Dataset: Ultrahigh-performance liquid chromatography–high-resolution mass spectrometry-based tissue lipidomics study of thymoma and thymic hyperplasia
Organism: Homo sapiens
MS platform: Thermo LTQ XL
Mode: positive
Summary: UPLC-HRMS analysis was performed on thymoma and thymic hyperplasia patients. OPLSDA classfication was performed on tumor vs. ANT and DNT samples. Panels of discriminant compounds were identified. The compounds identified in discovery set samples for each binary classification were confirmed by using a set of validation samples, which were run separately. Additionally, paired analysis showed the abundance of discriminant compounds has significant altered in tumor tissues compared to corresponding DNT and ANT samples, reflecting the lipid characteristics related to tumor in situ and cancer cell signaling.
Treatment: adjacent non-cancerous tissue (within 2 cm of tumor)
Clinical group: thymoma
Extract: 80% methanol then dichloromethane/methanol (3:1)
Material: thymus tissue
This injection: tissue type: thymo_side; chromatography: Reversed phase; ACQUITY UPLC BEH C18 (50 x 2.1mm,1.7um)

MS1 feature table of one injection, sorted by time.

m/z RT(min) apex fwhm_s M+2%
954.771 13.01 7.2e3 17 -
804.646 13.01 4.2e3 17 -
125.107 13.03 2.4e4 246 -
168.123 13.03 1.1e4 147 -
198.709 13.03 3.7e3 18 -
762.652 13.07 5.2e3 14 -
805.649 13.07 3.1e3 15 -
117.138 13.08 4.6e4 102 -
111.091 13.08 3.4e4 277 -
778.652 13.08 8.2e3 39 -
198.711 13.08 3.8e3 11 -
100.111 13.10 2.4e4 134 -
926.740 13.10 4.5e3 17 -
761.649 13.12 1.0e4 19 -
129.101 13.14 3.3e3 71 -
171.185 13.16 3.2e3 46 -
906.255 13.22 3.6e3 77 -
1059.253 13.22 3.2e3 24 -
113.070 13.23 7.4e3 94 -
198.706 13.23 3.3e3 24 -
175.163 13.25 6.3e3 59 -
804.667 13.27 1.0e4 43 -
356.939 13.29 3.8e3 19 -
813.681 13.31 5.3e3 21 -
759.153 13.31 3.0e3 7 -
758.298 13.33 3.4e3 11 -
146.173 13.35 4.0e3 79 -
831.691 13.36 8.6e3 27 -
196.821 13.36 6.7e3 35 -
785.229 13.36 3.1e3 15 -
732.611 13.38 4.0e3 19 -
758.153 13.38 4.0e3 23 67
758.255 13.40 1.7e4 15 -
759.254 13.40 1.3e4 17 -
816.278 13.40 5.1e3 16 -
189.558 13.40 3.8e3 19 -
759.197 13.42 1.3e4 11 -
790.246 13.42 1.1e4 18 -
760.194 13.42 1.1e4 8 21
196.818 13.42 6.6e3 14 -
198.711 13.42 4.5e3 23 -
761.184 13.42 3.8e3 14 -
794.838 13.42 3.2e3 22 -
814.280 13.44 1.1e4 17 -
759.319 13.44 3.5e3 13 -
760.158 13.45 3.6e3 18 -
758.245 13.47 1.7e4 12 -
809.229 13.47 8.0e3 18 45
761.248 13.47 5.4e3 13 -
759.201 13.49 1.6e4 11 -
815.281 13.49 6.9e3 18 -
273.493 13.49 4.3e3 26 -
759.266 13.49 4.0e3 22 -
758.305 13.49 3.8e3 14 -
758.144 13.49 3.4e3 12 -
787.272 13.49 3.3e3 13 -
143.081 13.49 3.0e3 21 -
789.248 13.51 3.2e4 21 -
758.185 13.51 1.3e4 13 57
758.269 13.51 5.8e3 18 87
759.159 13.51 3.3e3 22 -
760.250 13.53 8.3e3 10 -
758.279 13.53 5.7e3 14 58
180.080 13.53 3.5e3 9 -
758.171 13.54 5.8e3 12 -
758.288 13.54 5.7e3 19 54
758.162 13.54 5.2e3 19 -
759.174 13.54 4.8e3 16 -
803.631 13.56 6.1e3 24 -
765.215 13.56 3.2e3 8 -
125.070 13.58 5.6e3 21 -
116.081 13.58 4.7e3 64 -
825.680 13.60 4.5e3 35 -
790.257 13.60 4.0e3 7 -
198.712 13.60 3.9e3 32 -
802.628 13.63 1.3e4 21 -
764.217 13.63 4.8e3 12 -
104.106 13.65 2.6e4 145 -
805.671 13.65 5.6e3 44 -
180.101 13.65 3.4e3 20 -
158.081 13.67 3.7e3 10 -
196.819 13.71 6.1e3 8 -
1036.738 13.71 3.6e3 22 -
1037.744 13.73 4.6e3 4 -
954.772 13.76 4.6e3 22 -
614.570 13.78 2.6e4 14 8
139.049 13.78 5.3e3 16 -
113.107 13.80 4.2e4 48 -
830.683 13.80 7.3e3 17 -
331.339 13.80 5.1e3 34 -
1037.242 13.80 4.1e3 21 -
487.037 13.80 3.0e3 47 -
955.776 13.82 3.3e3 19 -
591.493 13.82 3.0e3 15 -
324.216 13.84 3.9e4 131 -
586.538 13.84 1.4e4 12 -
926.740 13.84 3.9e3 23 -
819.590 13.85 3.7e3 47 -
607.611 13.85 3.2e3 34 -
402.392 13.87 3.8e3 56 -
662.569 13.89 1.2e4 11 -
690.600 13.89 8.9e3 13 -
792.669 13.91 4.2e4 24 10
530.345 13.91 2.1e4 129 -
818.586 13.91 6.0e3 54 -
1014.726 13.91 5.8e3 7 -
762.598 13.93 1.9e4 12 10
782.602 13.93 6.6e3 14 -
617.508 13.95 1.1e4 10 -
480.306 13.95 7.8e3 9 -
710.590 13.95 6.5e3 19 -
824.648 13.95 3.5e3 11 -
978.832 13.95 3.3e3 8 -
633.482 13.95 3.2e3 10 -
725.609 13.95 3.1e3 46 -
1015.229 13.96 6.0e3 15 -
665.490 13.96 3.8e3 12 -
832.238 13.96 3.5e3 22 -
764.638 13.98 3.5e4 24 -
359.370 13.98 5.2e3 74 -
668.652 13.98 4.5e3 24 -
736.605 14.00 8.2e3 18 -
844.602 14.00 3.5e3 50 -
228.195 14.00 3.1e3 29 -
790.653 14.02 2.9e4 15 -
634.611 14.02 7.3e3 12 -
876.679 14.02 3.1e3 19 -
659.498 14.02 3.1e3 12 -
960.814 14.02 3.0e3 17 -
643.524 14.03 8.7e3 10 -
691.506 14.03 3.1e3 10 -
1151.810 14.05 4.7e3 7 -
976.814 14.09 1.4e4 21 25
1134.783 14.09 1.4e4 10 22
730.572 14.09 1.1e4 12 -
431.382 14.09 3.5e3 28 -
948.783 14.11 2.7e4 20 -
457.434 14.11 3.5e3 57 -
994.218 14.11 3.1e3 10 -
437.344 14.12 2.1e4 40 -
992.712 14.12 7.7e3 13 -
794.647 14.12 5.8e3 26 -
784.664 14.12 3.3e3 7 -
623.643 14.14 1.7e4 7 -
724.606 14.14 5.7e3 51 -
578.585 14.16 6.9e4 7 -
800.651 14.16 7.7e3 8 -
822.678 14.16 7.7e3 27 -
760.582 14.16 6.6e3 12 -
545.458 14.16 6.1e3 48 -
464.371 14.16 6.0e3 37 -
416.371 14.16 5.0e3 16 -
751.625 14.16 4.7e3 9 -
768.632 14.16 3.4e3 14 -
1108.768 14.18 3.8e4 8 19
974.798 14.18 2.3e4 12 -
516.424 14.18 2.1e4 44 -
1125.795 14.18 9.5e3 7 -
488.392 14.18 8.1e3 36 -
692.616 14.18 6.6e3 7 -
112.075 14.18 4.8e3 45 -
128.070 14.18 4.3e3 67 -
961.749 14.18 4.0e3 9 -
244.190 14.18 3.8e3 20 -
989.780 14.18 3.7e3 23 -
861.698 14.18 3.7e3 12 -
806.647 14.18 3.7e3 18 -
425.360 14.18 3.6e3 24 -
832.663 14.18 3.6e3 12 -
683.599 14.18 3.6e3 14 -
934.731 14.18 3.4e3 28 -
879.744 14.18 3.2e3 22 -
848.694 14.19 2.0e4 19 -
844.698 14.19 1.2e4 9 -
640.574 14.19 7.6e3 9 -
824.693 14.19 6.3e3 9 -
970.698 14.19 6.0e3 11 -
712.606 14.19 5.6e3 19 -
388.341 14.19 5.1e3 18 -
198.714 14.19 5.1e3 5 -
821.666 14.19 5.1e3 22 -
770.647 14.19 4.1e3 9 -
798.679 14.19 4.0e3 21 -
736.540 14.19 3.9e3 27 -
1130.747 14.19 3.4e3 6 -
429.318 14.19 3.3e3 8 -
664.585 14.21 1.1e4 7 -
823.681 14.21 4.5e3 25 -
741.641 14.21 3.1e3 14 -
368.424 14.21 3.0e3 24 -
762.634 14.23 7.7e3 12 -
852.681 14.23 5.6e3 9 -
937.751 14.23 4.7e3 11 -
796.663 14.23 4.6e3 43 -
980.772 14.23 3.6e3 14 -
978.756 14.23 3.3e3 39 -
716.637 14.25 1.6e4 9 -
876.726 14.25 1.4e4 29 -
430.407 14.25 1.3e4 53 -
767.656 14.25 1.1e4 16 -
